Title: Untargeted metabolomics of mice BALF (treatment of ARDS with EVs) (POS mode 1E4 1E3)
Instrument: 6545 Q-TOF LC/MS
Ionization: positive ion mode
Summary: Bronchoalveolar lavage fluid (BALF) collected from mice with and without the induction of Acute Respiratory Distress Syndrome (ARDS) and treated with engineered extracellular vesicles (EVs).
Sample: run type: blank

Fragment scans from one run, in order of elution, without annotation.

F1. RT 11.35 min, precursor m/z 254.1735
S (over 40%): 222.1465. M (10 to 40%): 254.1728, 157.0529. W (up to 10%): 236.9316, 242.9158, 97.0637, 189.9092, 222.9243, 80.9462, 186.0249, 74.9310, 186.9105, 204.9839, 226.1108.

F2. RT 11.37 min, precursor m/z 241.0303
S (over 40%): 164.9595, 98.9812, 191.0485, 172.0457. M (10 to 40%): 145.1711, 204.8865, 208.9584, 84.9592, 176.9246. W (up to 10%): 164.1831, 172.0771, 208.9835.

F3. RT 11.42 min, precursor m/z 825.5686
S (over 40%): 825.5669. M (10 to 40%): 807.5586, 307.1885, 454.3403, 612.8522, 738.9536, 680.4988, 84.0534. W (up to 10%): 391.7401, 471.3496, 325.6992, 438.2633, 81.0345, 581.3922.

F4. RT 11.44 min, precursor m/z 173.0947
S (over 40%): 173.0938. M (10 to 40%): 155.1064. W (up to 10%): 169.0091, 156.9129, 140.9807, 74.9288, 84.9601, 108.9513, 154.9728, 124.9600.

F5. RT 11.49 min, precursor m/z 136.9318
S (over 40%): 136.9315. M (10 to 40%): 90.9494, 106.9939. W (up to 10%): 61.0280, 119.0088, 118.9360, 108.9876, 118.9187, 92.9648, 134.9370, 118.9501, 106.9438, 75.9452, 92.9757.

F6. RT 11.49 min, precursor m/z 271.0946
S (over 40%): 84.9580, 224.9129, 271.0945, 142.0559, 209.9082, 165.0888. M (10 to 40%): 188.9182, 221.0396, 140.9859, 98.9880, 167.0527, 210.9021, 217.8935, 147.1196.

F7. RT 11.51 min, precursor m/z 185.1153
S (over 40%): 136.9844, 120.9538. M (10 to 40%): 152.9767, 125.0214, 122.9694, 117.9256, 185.1149, 121.0065, 69.0701, 144.9929, 55.0524, 141.0912, 166.9934, 159.9398.

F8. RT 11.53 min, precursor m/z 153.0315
S (over 40%): 153.0308. M (10 to 40%): 120.9781, 135.0218, 121.0440, 88.9528, 90.9954, 92.0488. W (up to 10%): 133.0255, 121.0027, 136.9379, 105.0088, 137.0112, 135.0500.

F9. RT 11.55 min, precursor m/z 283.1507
S (over 40%): 251.1253. M (10 to 40%): 232.9490, 283.1519, 246.9535. W (up to 10%): 205.0172, 240.8808, 237.1120, 194.9674, 97.0644, 232.9121, 80.9459, 188.9109, 265.0734, 264.9263.

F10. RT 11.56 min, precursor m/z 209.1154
S (over 40%): 84.9606, 176.9662. M (10 to 40%): 57.0711, 191.0462, 190.9407, 149.0611, 86.9186, 149.0207, 177.9386, 146.9392, 161.0331, 131.0243, 191.9631, 139.0422.

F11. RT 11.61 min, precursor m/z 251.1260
S (over 40%): 251.1277, 84.9606, 188.9399. M (10 to 40%): 204.9819, 218.9671, 200.9349, 209.0829, 205.0316, 122.0171, 83.0843, 185.0289, 93.0574, 156.0838, 218.9315.

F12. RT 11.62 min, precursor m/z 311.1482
S (over 40%): 246.9570, 260.9705, 177.0896, 237.1123, 239.1165, 210.8496, 141.0513, 265.1712, 137.0535, 91.0526, 212.9869, 84.9577, 269.2073, 173.1138.

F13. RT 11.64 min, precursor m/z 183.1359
S (over 40%): 183.1351. M (10 to 40%): 108.9595, 102.9713, 133.0262, 136.9283, 118.9235, 141.9209, 121.1007, 134.9650, 165.9562, 151.9898, 165.0177, 154.9623, 118.9655.

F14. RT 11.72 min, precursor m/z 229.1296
S (over 40%): 98.9925, 173.0667. M (10 to 40%): 155.0571, 128.9855, 211.0031, 137.0481, 86.9888, 164.9101, 117.0043, 69.0682. W (up to 10%): 105.0053, 211.0623, 166.9388, 179.0024.

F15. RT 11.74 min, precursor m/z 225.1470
S (over 40%): 146.9619, 86.9932, 55.0557, 194.1095, 135.0786, 68.9816, 225.1446, 153.0930, 173.9451, 192.9342, 178.9127, 84.9586. M (10 to 40%): 162.9826, 186.9016.

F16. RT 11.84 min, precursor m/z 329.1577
S (over 40%): 329.1588. M (10 to 40%): 187.0566, 218.9094, 108.9623, 262.8621, 141.0157. W (up to 10%): 312.8811, 292.9158, 226.8680, 297.0992, 310.9974, 86.0972, 81.0663, 271.1500.

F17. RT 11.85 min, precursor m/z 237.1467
S (over 40%): 84.9593, 237.1453. M (10 to 40%): 159.0805, 122.9849, 160.9622, 175.0176, 56.9636, 218.9982, 179.0717, 172.9435, 172.8809, 147.0327, 198.8817, 79.0531.

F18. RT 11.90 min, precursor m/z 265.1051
S (over 40%): 265.1057. M (10 to 40%): 138.9917, 200.9403, 159.9204, 204.0059, 215.9429, 122.9660, 77.0031, 246.9959, 160.9932, 156.9444, 197.9409. W (up to 10%): 160.8994, 140.9180.

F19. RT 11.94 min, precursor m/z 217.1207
S (over 40%): 159.0316, 217.1221, 127.0009, 154.9319, 84.9619, 157.0658, 100.9732, 152.9871, 166.9968, 178.9043, 139.0245. M (10 to 40%): 185.0248, 145.0192, 184.8838.

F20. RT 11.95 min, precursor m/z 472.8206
S (over 40%): 472.8205. W (up to 10%): 463.3125, 463.8160, 391.7645, 413.4523, 454.8130.

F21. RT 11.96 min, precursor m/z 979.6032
S (over 40%): 979.6036. M (10 to 40%): 943.6218. W (up to 10%): 517.2768, 393.1819, 944.6279, 491.2985, 813.4752, 645.3269, 848.1182, 181.1202, 943.9110, 838.4722, 943.9979.

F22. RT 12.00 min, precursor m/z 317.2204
S (over 40%): 317.2204. W (up to 10%): 274.8599, 284.9981, 310.8914, 281.0934, 284.9683, 285.2763, 276.7252.

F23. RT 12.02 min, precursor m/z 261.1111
S (over 40%): 261.1108, 207.1391. M (10 to 40%): 196.8493, 108.9663, 190.9454, 215.0217, 227.1696, 192.9318, 99.0799. W (up to 10%): 211.2054, 196.9004, 210.9315, 242.9609.

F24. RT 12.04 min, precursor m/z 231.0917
S (over 40%): 84.9596. M (10 to 40%): 173.0471, 231.0879. W (up to 10%): 85.9626, 198.9384, 129.0566, 55.0540, 167.0750, 138.9666, 118.9760, 124.9366, 185.0966, 194.9501, 156.1374.

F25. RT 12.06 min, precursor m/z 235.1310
S (over 40%): 235.1293, 216.9392, 121.9656, 100.9912, 156.9804, 85.9647, 161.0065. M (10 to 40%): 227.0607, 203.0574, 184.9568, 199.0028, 138.9840, 192.9637, 95.0828.

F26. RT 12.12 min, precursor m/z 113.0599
S (over 40%): 55.0179. M (10 to 40%): 53.0362, 84.9599, 95.0117. W (up to 10%): 100.9678, 74.9307, 83.0163.

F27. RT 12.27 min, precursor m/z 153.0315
S (over 40%): 153.0312, 120.9794. M (10 to 40%): 135.0192, 88.9520, 121.0093, 122.9752, 136.9418. W (up to 10%): 133.0271, 97.0686, 116.9807, 84.9606, 121.0438, 120.9352, 136.1218.

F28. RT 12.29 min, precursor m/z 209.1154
S (over 40%): 84.9600, 182.9227, 176.9609, 85.0603, 132.9591, 209.1163, 190.9657, 100.9389, 137.0935, 135.0788, 176.9445. M (10 to 40%): 75.0334, 145.0119, 204.8996.

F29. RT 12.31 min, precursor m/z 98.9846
S (over 40%): 98.9853. M (10 to 40%): 70.9800, 80.9733. W (up to 10%): 70.9400, 81.0689, 84.9560, 89.9769.

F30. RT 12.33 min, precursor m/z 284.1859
S (over 40%): 252.1427. M (10 to 40%): 252.9586, 163.0732, 252.8885, 265.0047, 239.1279, 265.9729, 252.9855. W (up to 10%): 226.8605, 251.9685, 232.9267, 252.0956, 268.0230, 238.9291.

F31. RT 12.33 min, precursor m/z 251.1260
S (over 40%): 251.1263. W (up to 10%): 218.9159, 219.9718, 219.0962, 219.0103, 233.0208, 191.1114, 204.9889, 219.0554, 222.9498, 160.9184, 233.0762, 232.9861, 233.9745.

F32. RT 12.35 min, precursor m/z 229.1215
S (over 40%): 84.9589, 229.1188, 150.9475, 200.1075, 68.9838, 67.0561. M (10 to 40%): 155.0726. W (up to 10%): 150.9982.

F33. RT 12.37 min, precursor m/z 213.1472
S (over 40%): 213.1472. W (up to 10%): 197.8926, 181.0235, 123.0750, 203.0370.

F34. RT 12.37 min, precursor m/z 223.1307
S (over 40%): 127.0063, 74.9287, 121.0985, 159.9457, 51.9388. M (10 to 40%): 163.1482, 190.9244, 84.9593, 204.9788, 149.0245, 144.9620, 190.9414, 93.0317, 141.9281.

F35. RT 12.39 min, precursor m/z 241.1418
S (over 40%): 81.0694, 172.9562, 214.8981, 209.1156, 59.0508, 208.9389, 208.9744, 212.8897, 241.1421, 183.0641, 121.0985. M (10 to 40%): 236.0681, 181.0514, 170.0501.

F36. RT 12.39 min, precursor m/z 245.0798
S (over 40%): 84.9598, 105.0694, 198.9133, 105.0359, 227.0397. M (10 to 40%): 83.0838, 100.1140, 217.1134, 161.1321, 105.0467, 215.1166, 212.9355, 194.9379, 175.0115.

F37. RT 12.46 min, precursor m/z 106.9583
S (over 40%): 106.9593, 77.0177, 74.9303. M (10 to 40%): 93.0120, 82.9608, 101.9651, 92.9549, 84.9609. W (up to 10%): 89.0573, 60.9867, 87.9423, 89.0686, 82.9786, 89.0168.

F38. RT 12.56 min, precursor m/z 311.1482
S (over 40%): 311.1475. M (10 to 40%): 217.0534, 261.0419, 113.0265, 258.0260, 246.9563. W (up to 10%): 256.8838, 179.0387, 219.9550, 266.9453, 225.2034, 262.0063, 178.0425, 218.9629.

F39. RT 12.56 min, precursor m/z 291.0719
S (over 40%): 216.9992. M (10 to 40%): 291.0710, 217.0376. W (up to 10%): 152.9531, 84.9566, 173.0067, 258.9740, 212.1532, 226.9022, 164.0592, 129.0721, 258.9941, 191.8592, 168.9241.

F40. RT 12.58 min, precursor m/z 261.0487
S (over 40%): 84.9576, 217.0561, 195.1060. M (10 to 40%): 211.0034, 196.9459, 235.0638, 226.8898, 100.9914, 174.9532, 188.9848, 111.0107, 222.9079, 185.0555, 190.0612.

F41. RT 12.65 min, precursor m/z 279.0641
S (over 40%): 189.0206, 214.9183, 260.9440, 214.9363, 163.1130, 215.0205, 84.9603, 91.0517, 150.0243, 221.1539, 242.9460, 211.0535. M (10 to 40%): 222.0841, 172.8621.

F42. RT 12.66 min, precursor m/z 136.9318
S (over 40%): 136.9316. M (10 to 40%): 106.9437, 118.9201, 119.0073. W (up to 10%): 98.9870, 118.9533, 104.9229, 101.0092, 106.9725, 106.9941, 119.8966, 90.9486.

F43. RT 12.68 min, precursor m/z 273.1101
S (over 40%): 209.1010, 273.1111, 208.8817, 182.8776, 106.0865, 223.8788. M (10 to 40%): 140.0414, 194.8767, 237.9563, 95.0826, 95.0501, 208.9536, 196.1407, 205.0338.

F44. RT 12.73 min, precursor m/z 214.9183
S (over 40%): 84.9594, 140.9162. M (10 to 40%): 138.9743, 123.0810, 165.0589, 166.9295, 165.0757, 150.9103, 197.1564, 136.9277, 159.0819, 146.9965, 108.9582, 163.1479.

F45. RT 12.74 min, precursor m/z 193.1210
S (over 40%): 84.9587, 160.9408. M (10 to 40%): 56.9655, 52.9391, 135.0818, 193.1221, 74.9305, 116.9999, 160.9828, 151.0749, 130.9467, 144.9508, 161.0237, 177.0917.

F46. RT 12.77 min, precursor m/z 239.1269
S (over 40%): 59.0492, 239.1267, 176.9159, 123.0421, 203.9072, 84.9601, 58.9593, 116.9280, 121.1030. M (10 to 40%): 174.9498, 170.9354, 175.0023, 159.1022, 176.9523.

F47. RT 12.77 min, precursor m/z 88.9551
S (over 40%): 88.9530. M (10 to 40%): 57.0706, 86.9528, 56.9412, 78.9868, 72.9362. W (up to 10%): 84.9606, 60.9838, 60.9497, 59.0110.

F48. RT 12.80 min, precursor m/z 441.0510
S (over 40%): 397.0248. M (10 to 40%): 441.0503, 363.1270, 211.0907. W (up to 10%): 138.0669, 372.8426, 311.1464, 398.0275, 309.0033, 307.1858, 245.1360, 423.1612, 349.0182, 408.9444.

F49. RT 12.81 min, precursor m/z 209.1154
S (over 40%): 84.9600, 172.9599, 158.9932, 176.9660. M (10 to 40%): 91.0522, 190.9828, 109.1033, 177.0238, 108.9404, 191.0452, 192.0416, 57.0680, 121.1002, 149.0997.

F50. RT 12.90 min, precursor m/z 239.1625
S (over 40%): 239.1588, 207.0355, 59.0471, 188.9658, 82.0725, 178.9605. M (10 to 40%): 129.0415, 163.0717, 87.0140. W (up to 10%): 203.8658, 129.0558, 144.9457.

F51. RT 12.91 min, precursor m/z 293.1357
S (over 40%): 293.1356. M (10 to 40%): 218.1275, 261.0811, 84.9584, 261.9422, 257.9534. W (up to 10%): 151.1101, 224.9714, 242.9512, 229.0343, 247.0143, 224.9038, 217.1097, 169.0225.

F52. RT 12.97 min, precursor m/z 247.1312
S (over 40%): 111.1140, 183.0795, 171.0307, 210.8847, 114.0298, 182.9641, 140.9193, 171.9352, 214.9131, 138.9315. M (10 to 40%): 215.0470, 170.9315, 98.9798, 85.0586.

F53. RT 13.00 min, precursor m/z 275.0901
S (over 40%): 171.0704, 275.0864, 243.0515, 199.0588, 214.9188, 206.9261, 210.9160, 210.9581, 265.9420, 209.0794, 128.9602, 259.8526, 242.9556. M (10 to 40%): 217.1204.

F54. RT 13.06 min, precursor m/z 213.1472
S (over 40%): 84.9599, 143.9346, 148.9566, 181.0829. M (10 to 40%): 149.1341, 101.0590, 151.9205, 165.9998, 151.0616, 137.0938, 183.0089, 118.9613. W (up to 10%): 132.9617, 158.9886.

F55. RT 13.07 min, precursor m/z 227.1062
S (over 40%): 84.9595, 227.1033. M (10 to 40%): 153.1237, 194.9314, 209.1048, 150.9445, 55.0154, 81.0704, 176.9854, 105.0361, 148.9591, 206.9523, 162.9405, 211.0081.

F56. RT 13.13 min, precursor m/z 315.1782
S (over 40%): 315.1797, 158.1532. M (10 to 40%): 204.8904, 268.9026, 72.0800, 230.9406, 264.9532, 268.9429, 195.1354, 269.1851, 96.0867, 265.8837, 265.0054, 250.9165.

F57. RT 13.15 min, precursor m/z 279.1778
S (over 40%): 187.0004, 260.9510, 175.1457, 140.9150, 228.9012, 217.1170, 84.9604, 89.0215, 57.0684, 228.9625. M (10 to 40%): 182.0738, 222.8818, 214.9167, 258.8690.

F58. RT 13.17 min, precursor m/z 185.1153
S (over 40%): 185.1171. M (10 to 40%): 152.9463, 152.9786, 166.9971, 149.1346, 167.0465, 99.0808. W (up to 10%): 153.0297, 166.9656, 135.1028, 148.9531, 153.0067, 135.1545, 111.0803.

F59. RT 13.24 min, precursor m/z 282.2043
S (over 40%): 250.1776. M (10 to 40%): 282.2059. W (up to 10%): 230.9651, 212.9272, 178.0648, 239.8761, 251.1732, 204.9047, 227.9791, 139.1148, 122.9323, 183.1353.

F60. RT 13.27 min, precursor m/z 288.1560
S (over 40%): 288.1573. M (10 to 40%): 271.9990. W (up to 10%): 271.1903, 256.8611, 253.1803, 202.1041, 233.0081, 252.0108, 257.0299, 206.8831, 244.1862, 271.1061, 254.9328, 254.9974.

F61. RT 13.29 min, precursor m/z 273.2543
S (over 40%): 273.2552. M (10 to 40%): 228.1959. W (up to 10%): 242.0503, 241.0740, 240.9095, 239.9221, 241.9303, 226.8984, 240.9250, 256.1588, 254.9156, 255.2250, 241.0172, 240.8757.

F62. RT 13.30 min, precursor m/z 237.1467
S (over 40%): 84.9594, 192.9433, 204.8854, 111.0828, 192.9949, 172.9320, 135.0206, 190.9286, 175.0079, 200.9639, 237.1431, 176.0997, 99.0455, 93.0699.

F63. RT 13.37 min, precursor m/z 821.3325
S (over 40%): 409.1625. M (10 to 40%): 435.1599, 410.1663. W (up to 10%): 436.1677, 435.2529.

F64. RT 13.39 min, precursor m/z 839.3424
S (over 40%): 453.1702. M (10 to 40%): 409.1630, 435.1595. W (up to 10%): 410.1616, 454.1727, 453.4782, 452.1730, 452.1333, 434.1613, 315.0942, 830.5795, 332.1114, 273.0545, 105.0685.

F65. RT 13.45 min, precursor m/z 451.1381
S (over 40%): 451.1373. W (up to 10%): 434.7192, 419.0573, 418.8292, 391.1292, 225.1090, 434.8834, 311.0865, 432.9989, 429.0314, 433.8304, 391.1676, 331.0927, 435.8497.

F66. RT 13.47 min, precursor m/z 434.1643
S (over 40%): 434.1628. W (up to 10%): 416.2329, 402.9289, 387.8546, 425.2205, 401.8756, 401.9580, 417.2084, 423.9424, 277.8292, 403.1740, 134.9889, 416.8032.

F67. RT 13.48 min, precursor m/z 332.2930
S (over 40%): 105.0677, 122.0598, 314.2059, 207.0699, 241.9131, 108.0820, 279.1978, 241.1409, 189.1599, 261.1823, 138.0103, 256.9974, 303.0400, 186.9264.

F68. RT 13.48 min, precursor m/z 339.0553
S (over 40%): 339.0528, 293.1052. M (10 to 40%): 57.0679, 88.9775, 125.0947, 70.0714, 123.0406, 321.1371, 251.0587, 183.0621, 228.1011, 307.1835, 84.9622, 304.3053.

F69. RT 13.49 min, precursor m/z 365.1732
S (over 40%): 365.1721, 146.9819. M (10 to 40%): 265.0814, 333.2077, 333.9099, 312.9397, 229.0050, 263.1598. W (up to 10%): 247.0686, 212.9720, 333.1288, 321.1468, 71.0837, 303.1590.

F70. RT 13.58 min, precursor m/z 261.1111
S (over 40%): 261.1118, 228.9426, 206.9153, 99.0419, 120.9104, 155.0839. M (10 to 40%): 209.8869, 188.9467, 85.1020, 170.9483, 81.9523, 142.0918, 243.1046, 210.9271.

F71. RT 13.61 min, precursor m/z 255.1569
S (over 40%): 255.1547, 210.1513, 188.0360, 190.9091, 191.0012, 183.9130, 160.0390, 71.0491. M (10 to 40%): 200.9393, 160.9708, 187.9434, 161.0351, 190.9390, 179.0716.

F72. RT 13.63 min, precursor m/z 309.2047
S (over 40%): 309.2043. W (up to 10%): 276.9408, 293.1137, 292.1856, 292.9001, 244.9223, 288.8375, 291.0181, 277.9810, 277.0181, 273.0398, 291.0591, 277.0742, 277.1225.

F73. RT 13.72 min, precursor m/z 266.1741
S (over 40%): 266.1741. M (10 to 40%): 249.2029. W (up to 10%): 249.9599, 235.0645, 218.9900, 234.9180, 234.9737, 247.9335, 59.0482, 248.8967, 249.0448, 250.0219, 233.9683.

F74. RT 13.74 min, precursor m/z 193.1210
S (over 40%): 193.1216. W (up to 10%): 161.0156, 183.9396, 174.9735, 160.9927, 177.0978, 165.8974, 161.1559.

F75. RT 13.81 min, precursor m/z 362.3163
S (over 40%): 300.2889, 256.2646. M (10 to 40%): 344.2978, 282.2581, 283.2646. W (up to 10%): 257.2698, 88.0758, 318.2975, 326.2838, 281.2608, 114.0925, 309.2080, 274.2724, 89.0384.

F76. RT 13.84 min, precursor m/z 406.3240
S (over 40%): 256.2652, 344.3003, 300.2864, 388.3002, 282.2621. M (10 to 40%): 328.9498, 109.0991, 319.1863, 189.1279, 176.1275, 183.1012, 301.2694, 257.2610, 283.2664.

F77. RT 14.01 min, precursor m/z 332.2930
S (over 40%): 332.2935. W (up to 10%): 314.2366, 300.9472, 306.9798, 60.0805, 158.9638, 315.2184, 191.1768, 314.9458, 300.8692, 300.1548, 316.0808.

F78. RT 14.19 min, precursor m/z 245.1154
S (over 40%): 183.0143, 84.9603, 86.0980, 245.1138, 170.9265, 226.9042. M (10 to 40%): 65.0407, 213.0265, 169.0874, 122.1015, 153.0181, 213.1240, 183.9955, 157.1010.

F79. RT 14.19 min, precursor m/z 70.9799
S (over 40%): 70.9808. W (up to 10%): 53.0391.

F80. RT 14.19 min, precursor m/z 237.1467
S (over 40%): 84.9586, 190.9439, 172.9360, 138.0919. M (10 to 40%): 160.9892, 55.0522, 186.9700, 205.1094, 196.8747, 151.1135, 218.9944, 105.0334, 57.0679, 204.9777.

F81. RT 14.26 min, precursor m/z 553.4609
S (over 40%): 553.4584. M (10 to 40%): 57.0688. W (up to 10%): 263.0891, 185.1123, 377.1892, 200.9335, 301.1764, 195.1064, 248.9634, 375.1769, 391.2102, 80.9474, 518.2999, 323.1889.

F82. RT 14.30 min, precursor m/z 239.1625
S (over 40%): 239.1626. M (10 to 40%): 207.0255, 162.8898, 209.0234. W (up to 10%): 111.0370, 175.1438, 173.0997, 163.0762, 137.0199.

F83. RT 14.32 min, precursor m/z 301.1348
S (over 40%): 127.0070, 255.1277. M (10 to 40%): 173.0147, 250.9032, 301.1333, 280.9729, 269.1276, 213.0777, 163.0431, 240.2306, 174.1215, 84.9601. W (up to 10%): 145.0172, 205.0049.

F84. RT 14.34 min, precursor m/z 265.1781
S (over 40%): 265.1790. W (up to 10%): 207.9909, 232.9651, 248.0503, 228.9998, 247.0435, 233.0300, 222.0250, 205.0131, 232.8906, 200.9389, 216.0814, 247.1290, 232.8296.

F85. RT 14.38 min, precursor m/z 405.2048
S (over 40%): 231.0785, 175.0158. M (10 to 40%): 83.0490. W (up to 10%): 101.0590, 71.0488, 287.1404, 349.1418, 331.1300, 57.0708, 232.0816.

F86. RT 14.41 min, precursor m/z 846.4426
S (over 40%): 119.0855, 415.2128. M (10 to 40%): 135.0809, 281.1382. W (up to 10%): 416.2200, 129.0554, 397.2050, 81.0303, 111.0411, 109.0251, 382.3579, 127.0391, 120.0864, 133.0621.

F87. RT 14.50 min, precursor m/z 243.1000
S (over 40%): 160.0466, 123.0286, 201.8509, 95.0835, 198.0993, 109.0641, 107.0837, 88.9777, 185.0117, 192.9421, 125.0584, 109.1003. M (10 to 40%): 167.0757, 141.0887.

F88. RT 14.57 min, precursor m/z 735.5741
S (over 40%): 184.0742. M (10 to 40%): 735.5718, 185.0752. W (up to 10%): 86.0968, 454.1656, 437.1935, 166.0923, 255.1958, 186.0773.

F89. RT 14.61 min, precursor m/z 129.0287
S (over 40%): 129.0311. M (10 to 40%): 97.0038. W (up to 10%): 100.9327, 109.0268, 84.9604, 111.0440, 55.9323, 111.1148, 119.9577, 57.0693, 85.0147, 64.9775, 76.9980.

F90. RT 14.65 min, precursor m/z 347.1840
S (over 40%): 347.1844. M (10 to 40%): 291.1235. W (up to 10%): 69.0323, 329.2305, 137.0379, 290.1130, 248.1040, 181.1251, 247.0660, 307.0857, 328.9656, 87.0260, 139.0043, 282.9188.

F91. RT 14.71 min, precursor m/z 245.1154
S (over 40%): 245.1186, 95.0874, 136.1179, 69.0698, 204.9793. M (10 to 40%): 194.9688, 109.1033, 183.0211, 84.9569, 122.1000, 226.9109, 112.0825, 227.0344, 144.9356.
